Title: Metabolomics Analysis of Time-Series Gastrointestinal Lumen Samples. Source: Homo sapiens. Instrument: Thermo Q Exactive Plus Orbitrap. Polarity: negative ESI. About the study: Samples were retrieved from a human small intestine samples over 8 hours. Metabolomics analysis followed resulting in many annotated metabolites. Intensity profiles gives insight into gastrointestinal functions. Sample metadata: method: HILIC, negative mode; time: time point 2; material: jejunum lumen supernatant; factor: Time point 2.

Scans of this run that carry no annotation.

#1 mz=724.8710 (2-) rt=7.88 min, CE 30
# m/z | intensity
112.984 | 1.00
248.959 | 0.55
316.946 | 0.43
180.972 | 0.20
384.933 | 0.17
452.921 | 0.08

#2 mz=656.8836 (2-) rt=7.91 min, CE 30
# m/z | intensity
112.984 | 1.00
248.959 | 0.46
316.947 | 0.27
180.972 | 0.18
384.931 | 0.08

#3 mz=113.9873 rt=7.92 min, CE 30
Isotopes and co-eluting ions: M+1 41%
# m/z | intensity
85.346 | 1.00
104.989 | 0.99
109.555 | 0.98
65.686 | 0.97
69.693 | 0.95
79.840 | 0.91
53.476 | 0.86

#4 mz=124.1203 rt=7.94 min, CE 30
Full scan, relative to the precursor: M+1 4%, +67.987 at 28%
# m/z | intensity
124.120 | 1.00
79.956 | 0.28
112.962 | 0.18
94.029 | 0.17

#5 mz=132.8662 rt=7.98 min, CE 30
# m/z | intensity
132.866 | 1.00
62.063 | 0.02
87.961 | 0.02
92.043 | 0.02

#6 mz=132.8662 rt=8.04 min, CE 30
# m/z | intensity
132.866 | 1.00
70.184 | 0.02
117.964 | 0.02
71.278 | 0.02

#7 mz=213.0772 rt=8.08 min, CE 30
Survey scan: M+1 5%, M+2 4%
# m/z | intensity
213.077 | 1.00
64.969 | 0.18
149.115 | 0.12
63.961 | 0.09
147.100 | 0.04
197.991 | 0.02
92.049 | 0.02
198.123 | 0.02
61.900 | 0.02

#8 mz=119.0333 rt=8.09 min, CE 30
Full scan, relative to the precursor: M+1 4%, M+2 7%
# m/z | intensity
59.012 | 1.00
71.012 | 0.20
55.011 | 0.18
66.924 | 0.16

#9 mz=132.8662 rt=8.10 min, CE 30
# m/z | intensity
132.866 | 1.00
87.044 | 0.02
63.942 | 0.02
74.292 | 0.02
131.236 | 0.02

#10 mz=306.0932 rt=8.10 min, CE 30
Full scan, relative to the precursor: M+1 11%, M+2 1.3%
# m/z | intensity
84.008 | 1.00
101.034 | 0.23
87.430 | 0.16
161.766 | 0.15

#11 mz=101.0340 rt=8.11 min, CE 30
# m/z | intensity
55.017 | 1.00

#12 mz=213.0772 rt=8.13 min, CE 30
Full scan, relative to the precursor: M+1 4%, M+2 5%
# m/z | intensity
213.077 | 1.00
64.969 | 0.11
149.115 | 0.10
63.961 | 0.03
147.100 | 0.03
93.052 | 0.02
61.975 | 0.01
96.965 | 0.01
